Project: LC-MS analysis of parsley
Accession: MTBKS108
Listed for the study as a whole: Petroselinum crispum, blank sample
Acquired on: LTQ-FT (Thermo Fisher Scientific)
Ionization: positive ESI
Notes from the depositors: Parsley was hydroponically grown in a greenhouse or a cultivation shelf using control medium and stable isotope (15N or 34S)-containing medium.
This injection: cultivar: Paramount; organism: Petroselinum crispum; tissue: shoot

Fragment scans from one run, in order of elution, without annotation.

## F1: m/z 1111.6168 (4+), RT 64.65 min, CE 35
639.7127  26
648.4247  129
696.1460  43
705.1121  283
810.2689  24
828.3605  29
907.2482  27
1000.2969  39
1012.9635  140
1223.7214  22
1295.9377  32
1364.2865  106
1408.8591  29
1413.6781  40
1470.1593  28
1518.7518  1000
1519.7295  56
1520.7743  23

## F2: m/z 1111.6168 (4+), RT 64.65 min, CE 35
512.3948  238
596.7726  143
600.3334  263
681.3719  423
724.1761  384
781.7820  714
845.3237  274
863.7885  110
869.8896  641
891.1139  283
1020.5513  132
1049.4297  460
1053.8535  423
1072.0131  482
1075.9810  263
1135.6647  286
1205.6128  1000
1518.5957  413

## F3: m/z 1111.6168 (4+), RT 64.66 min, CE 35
592.0835  82
634.8593  50
648.3491  127
649.0482  60
673.2347  53
704.8824  182
705.6735  149
737.0007  45
1013.0298  356
1035.8291  44
1051.2026  60
1364.5320  250
1408.8837  141
1409.9569  80
1413.6547  52
1518.8081  1000
1519.5972  798
1575.7515  76

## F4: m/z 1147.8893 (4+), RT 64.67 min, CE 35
389.1854  412
631.1382  633
645.1418  301
699.3304  565
753.7393  472
868.3385  404
889.7758  140
939.8811  89
948.5164  142
984.3308  198
1007.0325  113
1015.1685  213
1035.8444  380
1117.1356  1000
1409.0287  246

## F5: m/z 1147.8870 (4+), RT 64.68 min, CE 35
632.6863  405
673.5912  111
733.2554  145
965.3518  338
984.4015  242
985.5941  254
1041.3394  276
1048.5920  568
1090.3029  220
1092.1628  345
1111.6140  128
1119.8684  328
1128.0461  285
1129.4424  1000
1475.2665  211

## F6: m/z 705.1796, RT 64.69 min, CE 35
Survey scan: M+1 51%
288.0914  223
316.3668  407
413.2865  257
549.4604  162
566.8633  186
591.3705  171
592.5193  179
632.9008  201
637.3244  184
640.0618  213
648.6358  879
659.3417  190
660.9467  183
673.3674  207
686.5461  883
687.5270  1000
690.8581  273
696.1638  664

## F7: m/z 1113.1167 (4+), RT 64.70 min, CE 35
592.1208  62
648.6753  175
649.4630  57
696.0993  59
704.9092  114
705.5670  262
859.6210  56
860.6616  40
1013.3523  296
1051.2327  48
1364.3812  85
1365.1862  110
1408.9821  52
1409.8295  85
1519.2462  1000
1520.0557  845
1575.8167  72
1576.5499  66

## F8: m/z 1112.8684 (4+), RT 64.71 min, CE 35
591.2820  32
648.6506  215
696.0415  32
705.0537  210
705.9051  44
737.0165  32
1013.2087  291
1050.9822  30
1354.3658  53
1364.6046  161
1408.9032  57
1409.8397  44
1410.8584  31
1413.9712  62
1518.9170  583
1519.7404  1000
1575.3910  46
1576.2380  84

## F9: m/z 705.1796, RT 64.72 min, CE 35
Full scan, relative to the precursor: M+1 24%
316.1654  660
387.4094  324
557.9224  311
581.5143  405
582.3229  343
596.3351  355
630.3258  710
638.5328  412
639.8999  745
648.3052  914
649.0033  295
668.8997  386
670.0731  340
673.9574  477
683.1226  499
683.7495  366
686.3931  405
687.5582  1000

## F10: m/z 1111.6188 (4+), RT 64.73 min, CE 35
456.8073  623
603.5655  106
659.3847  255
669.7039  227
696.7595  201
864.1644  1000
894.5765  249
933.3112  486
984.4844  462
1022.0934  96
1079.3252  153

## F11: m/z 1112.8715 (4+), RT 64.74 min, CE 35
592.2454  78
639.9704  57
648.5084  105
649.3348  43
696.6128  48
705.1465  316
705.9558  70
859.3142  48
860.5568  44
1013.2773  301
1364.5571  205
1365.5580  72
1408.8839  59
1409.8531  74
1518.7662  417
1519.4602  1000
1520.1552  202
1575.6902  62

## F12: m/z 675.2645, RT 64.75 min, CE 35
557.3399  42
616.3858  93
630.2370  31
631.4194  34
642.4311  24
643.3401  354
644.4305  749
645.3399  361
646.3586  23
657.3421  1000
658.3504  202

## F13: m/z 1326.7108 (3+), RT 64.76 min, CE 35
1008.3307  62
1026.4873  84
1127.9214  63
1214.8953  118
1220.6812  83
1221.8354  58
1238.5769  97
1369.2354  221
1369.9932  669
1418.7784  66
1419.5125  367
1475.6825  822
1476.4631  217
1603.9387  91
1616.8580  253
1617.4606  1000
1618.1525  215
1748.5067  62

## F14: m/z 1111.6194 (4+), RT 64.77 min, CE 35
495.2717  387
696.1753  427
863.4458  269
880.4446  572
957.9380  438
973.4827  355
985.7533  305
994.7334  257
1050.1716  1000
1072.5078  824
1075.4617  501
1083.4678  642
1092.7302  564
1093.3718  690
1102.6907  619

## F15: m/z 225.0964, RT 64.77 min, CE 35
104.9980  35
147.0458  52
161.0756  32
162.9920  94
165.1011  100
167.1207  41
169.0161  42
179.0561  79
181.0150  38
182.9825  73
183.9262  305
189.0079  248
197.1265  136
205.0529  35
207.0292  1000
208.2050  36
208.9604  247
211.1798  33

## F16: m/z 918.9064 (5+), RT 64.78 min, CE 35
686.4606  461
705.4871  452
761.5622  459
762.5087  514
770.4931  917
818.4645  565
827.2038  581
867.7261  901
900.4567  567
938.3389  768
962.0022  984
979.8015  679
994.5764  477
1044.6274  430
1055.4623  442
1073.3623  644
1137.3235  826
1334.5571  1000

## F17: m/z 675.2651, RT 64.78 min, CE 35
557.2441  34
613.4827  41
616.4023  103
617.4163  22
621.1702  20
631.3008  26
643.3201  510
644.4136  1000
645.3221  361
646.3321  72
657.3065  920
658.3465  204

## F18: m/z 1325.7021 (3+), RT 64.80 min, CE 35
1027.5797  68
1121.4832  70
1127.8140  140
1214.6902  79
1215.4026  125
1220.6323  66
1238.6716  123
1239.7058  81
1369.2202  189
1369.9298  735
1419.1119  321
1419.8464  196
1475.7443  1000
1476.6083  108
1603.9283  131
1617.0719  411
1617.7032  873
1691.1564  138

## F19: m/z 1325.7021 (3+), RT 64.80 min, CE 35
1026.5098  125
1215.2729  196
1220.5857  94
1238.5369  93
1369.6700  604
1370.4202  498
1371.1622  107
1405.9359  146
1418.7305  103
1419.6909  747
1462.5341  304
1475.7858  671
1476.6086  783
1525.7466  96
1604.1288  374
1617.3278  477
1618.0006  1000
1618.7211  244

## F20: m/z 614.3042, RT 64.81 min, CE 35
307.2983  249
408.2162  270
416.4727  219
427.0000  198
436.3180  238
447.3029  284
449.9841  273
463.3768  277
479.8738  304
537.8204  232
570.6284  373
577.3231  435
581.2589  245
585.1066  245
588.2695  225
595.3792  1000
596.4522  876
599.8799  233

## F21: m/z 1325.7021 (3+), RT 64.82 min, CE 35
743.3530  49
1008.3917  36
1026.6206  80
1080.1766  66
1127.4807  47
1215.0325  55
1220.7444  97
1238.6201  107
1369.3679  678
1369.9683  199
1419.2047  270
1475.5997  814
1569.0800  35
1617.1943  1000
1618.2284  77
1690.8101  102
1748.6412  33
1816.8802  32

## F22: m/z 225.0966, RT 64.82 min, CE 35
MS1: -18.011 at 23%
111.0930  44
118.9403  33
146.9793  53
162.9255  49
165.0732  48
168.9560  32
179.0140  50
180.9566  41
183.1421  135
184.0175  232
189.0300  197
195.1616  43
197.0280  84
207.0527  1000
208.1194  43
208.9900  192
210.0310  39
211.1361  29

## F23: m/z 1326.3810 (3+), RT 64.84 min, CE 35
1008.4854  36
1026.5984  41
1080.0193  66
1121.5105  38
1129.8940  39
1139.5984  64
1214.8875  150
1221.6055  42
1238.5175  37
1369.3041  321
1369.9854  183
1419.0876  375
1475.4185  407
1476.0927  221
1568.4027  43
1617.2086  1000
1618.4481  39
1690.7666  59

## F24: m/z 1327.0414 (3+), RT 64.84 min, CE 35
725.1975  77
1080.6337  109
1215.0782  114
1220.6067  107
1238.6925  120
1239.6320  80
1370.0398  1000
1419.1683  205
1419.8492  198
1462.5712  206
1475.7863  646
1476.5428  496
1603.8735  173
1604.6053  116
1617.4220  803
1618.1484  753
1690.9396  83
1691.7186  87

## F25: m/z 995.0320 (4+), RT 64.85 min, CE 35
724.7738  206
774.5266  392
803.0057  415
850.5107  246
859.4453  419
908.9622  620
909.7115  444
913.4266  926
1006.7512  193
1080.1562  1000
1080.8479  683
1129.8080  915
1214.6952  714
1215.4446  596
1238.6146  246
1239.5341  215
1369.4196  235
1370.0292  315

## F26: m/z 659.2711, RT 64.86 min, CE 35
303.1810  42
494.3235  40
506.1914  36
522.3207  21
540.5596  22
583.3463  84
599.2060  55
627.2964  1000
631.6169  33
640.1767  45
641.3049  127

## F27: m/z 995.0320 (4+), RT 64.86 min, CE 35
774.5886  143
859.5930  450
860.6040  150
909.1713  886
909.9563  254
913.3137  192
913.9515  326
975.3872  236
1069.7598  174
1080.5077  1000
1081.1381  677
1129.9415  620
1130.7788  493
1157.2788  216
1215.1346  551
1215.8704  289
1369.6553  190
1370.5775  217

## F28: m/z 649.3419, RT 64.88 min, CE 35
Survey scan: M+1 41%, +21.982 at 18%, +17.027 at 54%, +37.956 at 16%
271.1702  170
309.2101  179
311.3653  296
365.3054  248
502.8657  172
511.2410  179
539.4588  229
582.1988  222
583.3741  357
586.3631  271
589.2887  237
605.3890  347
612.5560  176
613.4737  263
622.5052  258
630.5578  485
631.3883  1000
639.7699  485

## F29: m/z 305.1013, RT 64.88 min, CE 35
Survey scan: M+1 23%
203.0401  1000
287.2506  22

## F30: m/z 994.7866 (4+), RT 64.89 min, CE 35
650.6169  101
743.1350  115
775.0066  96
810.3020  101
859.6274  486
909.2834  600
913.5059  397
1080.1748  1000
1080.8047  262
1129.6233  496
1130.3003  329
1186.3331  366
1186.9861  94
1214.6663  394
1215.3864  260
1220.5952  134
1238.5527  192
1369.7412  201

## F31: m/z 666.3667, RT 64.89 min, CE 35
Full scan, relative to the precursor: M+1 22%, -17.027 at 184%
271.1366  120
325.2227  152
448.4354  121
469.3748  214
562.4208  113
567.8198  121
573.4167  127
586.8198  111
591.3080  105
593.0950  239
594.5511  219
620.3109  107
629.0883  196
630.4571  294
647.8443  1000
648.5643  377
656.5965  247
657.3565  166

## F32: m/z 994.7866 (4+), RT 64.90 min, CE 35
775.0543  165
803.1334  160
859.3337  421
859.9835  183
909.1670  794
913.5786  599
1070.0334  129
1080.1996  666
1080.8993  1000
1129.8086  497
1130.5959  294
1186.1855  129
1187.0674  138
1215.0226  651
1215.9550  184
1220.7980  128
1239.7247  129
1369.6293  302

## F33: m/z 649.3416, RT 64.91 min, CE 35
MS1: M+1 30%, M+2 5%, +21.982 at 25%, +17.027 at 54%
271.0664  353
275.2433  145
517.4429  158
525.9762  138
535.4536  206
573.9540  165
585.5699  139
589.8619  155
592.9062  242
603.6542  301
604.6424  234
605.5554  234
613.3868  149
617.1898  176
630.6807  509
631.3875  1000
635.0750  184
639.6263  298

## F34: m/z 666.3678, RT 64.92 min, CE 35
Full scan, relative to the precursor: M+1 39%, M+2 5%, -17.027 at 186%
343.3493  392
404.4500  321
419.1909  371
435.2232  316
469.2081  896
496.2603  306
516.3143  720
541.5988  346
572.6572  264
574.4080  378
608.7294  368
616.1597  288
624.9980  299
630.8248  492
634.8337  620
647.8237  640
648.5976  1000
649.6112  326

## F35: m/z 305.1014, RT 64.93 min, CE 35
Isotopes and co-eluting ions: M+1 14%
203.0034  1000
287.2281  25

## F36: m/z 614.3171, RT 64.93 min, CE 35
364.1976  130
393.9597  119
409.0512  94
523.1248  110
553.5543  91
554.6476  120
556.2566  115
568.2513  85
570.3922  160
572.6201  125
577.3511  346
578.5929  206
581.5961  203
583.3573  120
592.2963  86
595.5242  430
596.5251  1000
597.3915  176

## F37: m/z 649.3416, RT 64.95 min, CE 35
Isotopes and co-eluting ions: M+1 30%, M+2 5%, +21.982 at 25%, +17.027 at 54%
183.7859  103
264.2888  53
271.2600  128
387.1660  60
407.4332  48
423.6680  89
440.4278  62
470.1153  94
504.2106  48
514.3024  105
530.1705  91
531.2863  95
590.0475  121
604.3220  52
605.4552  128
614.3004  160
631.4750  429
632.4410  1000

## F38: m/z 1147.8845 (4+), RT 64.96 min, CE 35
686.5414  95
739.4475  89
818.0121  81
826.9774  82
876.5996  247
884.3702  91
912.0995  123
925.9584  301
961.4894  207
994.4847  98
1130.5854  173
1137.0684  109
1334.2594  1000
1334.9618  180
1369.8802  493
1419.3702  370
1468.6661  270
1525.6561  119

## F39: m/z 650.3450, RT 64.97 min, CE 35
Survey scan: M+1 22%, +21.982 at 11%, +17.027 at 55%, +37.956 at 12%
271.2733  140
357.2640  123
407.3846  141
488.4452  120
490.2569  140
495.9868  92
509.1351  97
568.2510  158
569.8583  110
598.9056  117
603.9982  93
605.7979  104
610.7410  102
613.6558  155
621.5342  107
631.4131  630
632.3006  1000
633.1664  102

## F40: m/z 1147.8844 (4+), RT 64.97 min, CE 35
686.4451  161
770.3856  120
827.1294  270
867.8517  92
876.4955  273
904.9690  107
912.0256  142
926.2457  404
952.5541  181
961.6746  505
962.4141  72
1334.2742  776
1335.0542  1000
1370.2054  536
1419.7378  647
1469.1973  318
1525.6947  101
1609.3484  108

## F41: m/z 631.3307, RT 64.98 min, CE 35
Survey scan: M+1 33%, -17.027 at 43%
215.2600  128
233.2081  159
275.1999  125
305.3264  219
307.2574  633
323.2400  278
341.1954  221
349.3600  385
359.2660  160
377.2623  148
391.3165  287
397.2877  147
415.3191  712
433.2693  493
451.4167  1000
469.2891  204
612.5303  140
613.4221  198

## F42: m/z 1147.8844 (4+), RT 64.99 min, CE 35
441.2012  281
515.9865  788
571.6868  285
636.5438  410
648.2664  368
735.5674  326
737.4022  347
805.1725  522
985.6603  1000
1000.8164  318
1025.0796  338
1086.5448  245
1091.5385  245
1103.6252  314
1129.0605  592
1138.7732  434
1168.9261  331
1469.1252  800

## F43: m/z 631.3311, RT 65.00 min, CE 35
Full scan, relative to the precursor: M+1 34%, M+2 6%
215.1405  195
231.2778  104
299.2126  133
305.3439  165
307.2992  729
323.2381  208
325.3326  94
341.1556  254
349.2057  242
359.2665  181
377.2101  118
391.3708  163
415.3658  705
433.3297  532
451.3982  1000
469.3386  270
598.3088  95
613.4117  270

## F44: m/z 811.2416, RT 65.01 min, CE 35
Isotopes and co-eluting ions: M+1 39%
271.0551  804
313.2039  23
433.0827  90
475.2512  47
519.2183  1000
563.3234  74
725.0851  41
793.4045  28

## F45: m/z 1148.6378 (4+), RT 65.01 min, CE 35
686.6436  86
770.6169  116
826.9692  138
876.7404  200
905.4067  50
912.1344  67
926.2023  211
961.7433  476
1121.6403  53
1209.7277  41
1334.6097  1000
1335.6384  41
1370.1040  416
1419.6367  414
1420.7220  39
1469.0936  211
1526.0712  81
1582.3380  39

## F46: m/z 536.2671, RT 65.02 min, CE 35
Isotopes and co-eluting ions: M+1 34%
326.3086  21
354.3188  100
372.2755  1000
390.3550  37
518.2239  35

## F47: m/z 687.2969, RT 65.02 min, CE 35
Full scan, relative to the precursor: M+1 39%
271.0730  135
367.3381  143
377.4047  146
437.2851  344
455.2227  1000
511.4067  164
540.9202  147
553.2952  191
557.5114  148
564.1499  133
588.7519  122
622.3854  121
624.3915  144
654.5786  172
668.6732  517
669.4952  654
671.5102  172
678.1768  228

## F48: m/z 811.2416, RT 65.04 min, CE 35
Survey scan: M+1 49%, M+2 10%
271.0656  894
433.1398  97
475.1926  45
501.3008  32
519.1495  1000
545.2854  23
563.3138  87
725.1490  41
793.3115  33

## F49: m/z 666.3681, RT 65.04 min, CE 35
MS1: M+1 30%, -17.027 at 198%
287.1049  1000
313.2241  203
329.1721  190
407.3253  178
409.0960  216
432.1961  183
452.4656  206
455.3038  230
469.2757  179
470.4078  244
499.0042  259
535.3439  482
539.4921  247
617.6994  206
632.5778  378
635.3632  963
648.4954  178
649.5439  274

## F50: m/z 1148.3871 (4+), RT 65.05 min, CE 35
714.0156  73
827.2017  244
867.6649  66
869.5165  149
871.2329  71
876.4264  239
913.6168  72
926.1156  134
938.0817  67
961.5515  522
994.6615  67
1252.1696  66
1334.3979  1000
1369.9614  385
1397.1022  72
1419.3846  325
1468.9814  249
1525.5490  187

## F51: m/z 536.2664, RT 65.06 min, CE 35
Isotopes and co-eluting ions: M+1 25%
354.2352  93
372.3279  1000
390.2730  36
518.2913  38

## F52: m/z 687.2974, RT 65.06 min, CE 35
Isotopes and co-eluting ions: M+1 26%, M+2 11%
321.0485  276
400.3194  108
437.3882  261
455.2222  1000
462.4703  123
467.5526  105
511.3124  90
528.5583  98
545.6236  116
583.4141  155
586.3311  143
625.4777  139
643.2681  155
650.5016  134
657.3234  121
668.9758  830
669.6212  310
674.6385  195

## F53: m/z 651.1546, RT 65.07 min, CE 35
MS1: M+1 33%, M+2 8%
271.0912  1000
403.2866  21
433.1351  46
475.2139  38
519.1487  592
565.2225  62
632.2917  22
633.3813  26

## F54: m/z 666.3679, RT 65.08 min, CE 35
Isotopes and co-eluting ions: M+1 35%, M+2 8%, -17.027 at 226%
232.8416  228
287.0514  682
413.3670  268
469.3391  485
481.0209  299
519.5803  305
535.0200  396
538.1890  336
589.3512  324
599.8359  277
605.4605  265
623.4467  499
631.3972  228
632.4960  236
635.3412  788
646.1503  283
649.3339  1000
658.5079  221

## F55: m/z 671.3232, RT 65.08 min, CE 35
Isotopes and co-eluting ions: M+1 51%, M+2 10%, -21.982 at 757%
305.2522  41
347.1649  175
365.1680  290
421.2451  170
509.3817  1000
510.4425  120
653.3900  32

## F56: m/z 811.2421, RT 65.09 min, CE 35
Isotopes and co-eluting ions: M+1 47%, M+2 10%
271.0505  994
272.1437  251
313.1207  29
433.0780  81
434.1278  31
475.2250  46
519.1617  1000
520.1516  426
563.2469  61
564.3267  79
725.2314  36
793.0806  21
794.2078  42

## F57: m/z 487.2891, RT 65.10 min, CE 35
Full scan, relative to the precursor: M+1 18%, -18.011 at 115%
249.1880  98
275.0652  105
285.2335  116
295.1579  103
303.1492  101
323.1577  92
345.9000  182
351.8177  129
371.8841  114
373.3792  121
408.9439  232
421.0890  94
431.1875  188
445.5171  208
446.2159  96
451.3197  302
468.5256  339
469.4060  1000

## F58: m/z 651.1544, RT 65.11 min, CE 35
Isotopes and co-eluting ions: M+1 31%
271.1349  1000
403.2303  23
433.1565  59
475.2407  36
501.2119  23
519.2265  582
565.1505  53
632.4092  31
633.3290  22

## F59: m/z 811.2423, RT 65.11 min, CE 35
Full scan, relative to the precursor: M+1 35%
271.0728  845
272.1215  154
433.1863  78
434.1960  24
475.1255  30
501.1370  23
519.1773  1000
520.1700  336
563.2594  83
564.2427  46
725.1675  39
726.2390  21
794.1255  20

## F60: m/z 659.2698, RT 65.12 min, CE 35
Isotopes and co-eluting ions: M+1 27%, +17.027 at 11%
303.1586  33
494.1502  36
583.4555  116
599.3919  45
627.2318  1000
641.2254  38

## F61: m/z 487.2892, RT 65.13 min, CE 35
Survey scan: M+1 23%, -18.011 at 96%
251.1040  135
367.2534  119
375.0310  113
396.9366  154
399.4931  118
409.1668  172
415.4314  95
422.5050  101
443.4976  147
445.1749  218
445.9627  208
447.1976  80
451.2631  221
459.2704  113
463.7012  90
469.3857  1000
471.1155  84
477.6981  154

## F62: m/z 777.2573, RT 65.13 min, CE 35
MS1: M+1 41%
271.1224  1000
433.2224  69
475.2287  57
501.1350  20
519.1350  685
529.3060  45
691.0858  64
733.2606  24
759.3230  36

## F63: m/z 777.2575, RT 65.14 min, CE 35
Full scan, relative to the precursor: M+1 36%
271.1685  1000
313.1268  31
433.2261  62
475.1265  60
501.0629  21
519.2385  789
529.2538  55
691.1531  75
759.3120  36

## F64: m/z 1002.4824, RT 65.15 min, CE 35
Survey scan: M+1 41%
675.4064  40
693.4264  427
711.3586  21
765.5692  29
804.3098  23
822.4493  151
840.4873  1000
855.4026  85
984.3950  60

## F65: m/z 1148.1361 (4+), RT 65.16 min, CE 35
497.3806  214
595.5939  641
599.3148  158
712.6927  230
747.8209  230
802.6318  415
817.2592  261
831.2866  254
847.8397  245
907.6866  483
1026.4958  215
1027.3855  482
1092.2617  402
1111.0238  159
1114.9854  136
1129.2329  1000
1129.9534  544
1954.9550  198

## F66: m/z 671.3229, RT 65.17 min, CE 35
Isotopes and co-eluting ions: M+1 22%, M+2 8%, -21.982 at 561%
305.2405  46
347.1461  147
365.1053  253
421.2126  182
509.4018  1000
510.4285  139
652.5916  34
653.3750  41

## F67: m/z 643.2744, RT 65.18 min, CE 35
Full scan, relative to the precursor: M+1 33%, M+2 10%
490.3571  28
611.3356  1000

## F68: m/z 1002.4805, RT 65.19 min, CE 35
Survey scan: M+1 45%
675.4357  32
693.4906  418
711.4237  21
765.4294  22
804.4554  24
822.4711  180
840.3962  1000
855.3339  81
984.5703  46

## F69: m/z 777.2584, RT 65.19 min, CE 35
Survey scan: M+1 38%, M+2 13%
271.0743  1000
272.1302  300
433.0797  41
434.1341  22
475.2331  40
501.2247  20
519.1423  569
520.2462  388
529.2025  57
530.1637  26
691.2022  72
692.2406  32
760.2523  23

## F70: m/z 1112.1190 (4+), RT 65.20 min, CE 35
413.1426  91
639.4144  48
648.4904  164
682.3450  40
695.8202  53
704.7697  167
894.7563  59
999.9722  65
1009.4631  47
1012.7043  124
1050.4738  116
1067.8141  50
1093.4595  72
1279.4570  76
1363.8890  283
1408.9752  188
1486.1674  61
1518.5807  1000

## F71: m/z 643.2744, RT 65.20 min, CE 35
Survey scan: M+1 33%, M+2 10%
325.1939  24
490.2505  33
611.2935  1000
612.3185  358

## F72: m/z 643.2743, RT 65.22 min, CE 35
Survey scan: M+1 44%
325.2166  20
490.2509  44
611.2975  1000
612.2964  360

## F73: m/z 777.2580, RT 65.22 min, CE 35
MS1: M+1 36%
271.0475  1000
272.1240  247
433.1373  49
475.1729  44
519.1606  642
520.2030  266
529.2496  50
691.1595  61
692.2697  28
759.2750  25

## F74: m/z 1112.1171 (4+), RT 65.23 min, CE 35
591.8356  44
625.9495  91
648.3448  143
655.6926  48
704.4003  145
705.0081  280
736.4611  44
859.6512  45
949.5421  39
954.6851  40
1012.7156  81
1050.5969  42
1094.8040  55
1128.6431  48
1363.8390  65
1408.9591  59
1518.5603  1000
1575.1505  78
